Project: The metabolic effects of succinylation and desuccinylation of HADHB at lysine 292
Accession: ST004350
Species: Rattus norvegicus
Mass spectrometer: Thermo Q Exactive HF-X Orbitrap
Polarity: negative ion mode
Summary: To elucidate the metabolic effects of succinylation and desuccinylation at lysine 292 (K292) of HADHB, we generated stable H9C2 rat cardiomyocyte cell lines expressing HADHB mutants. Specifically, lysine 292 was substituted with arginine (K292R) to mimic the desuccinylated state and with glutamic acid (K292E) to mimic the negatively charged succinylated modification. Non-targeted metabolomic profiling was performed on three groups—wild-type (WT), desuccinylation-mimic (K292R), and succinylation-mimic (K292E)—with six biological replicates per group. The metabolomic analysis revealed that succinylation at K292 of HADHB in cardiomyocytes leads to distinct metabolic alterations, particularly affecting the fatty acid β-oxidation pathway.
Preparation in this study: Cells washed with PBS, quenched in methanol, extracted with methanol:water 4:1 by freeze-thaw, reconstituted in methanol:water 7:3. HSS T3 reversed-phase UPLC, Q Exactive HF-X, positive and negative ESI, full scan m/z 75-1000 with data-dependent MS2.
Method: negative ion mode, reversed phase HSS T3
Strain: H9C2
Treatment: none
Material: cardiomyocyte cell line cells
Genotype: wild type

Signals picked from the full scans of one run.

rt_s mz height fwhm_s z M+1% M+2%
551 248.8657 5.1e5 40 - - -
553 270.9307 1.7e6 42 - - -
554 214.9054 5.7e5 33 - - -
554 308.9573 1.6e6 38 - - -
557 96.9769 8.7e5 5 - - -
557 384.8697 6.0e5 35 - - -
557 576.9059 5.9e5 49 - - -
558 252.4899 8.1e5 35 - - -
558 392.4159 5.7e5 18 - - -
558 271.9397 5.5e5 44 - - -
558 133.9436 4.9e5 28 - - -
559 106.0397 3.0e6 17 - - -
559 218.9595 5.6e5 34 - - -
560 91.0291 7.3e5 9 - - -
560 152.0016 5.3e5 38 - - -
560 286.8397 5.7e5 29 - - -
562 107.0240 5.5e5 39 - - -
563 119.0379 5.3e5 17 - - -
563 283.4539 7.7e5 39 - - -
569 82.0286 6.7e5 23 - - -
572 99.0078 1.5e6 49 - - -
575 83.0241 5.7e6 5 1 5 -
580 96.9765 8.1e5 7 - - -
580 119.0380 6.2e5 5 - - -
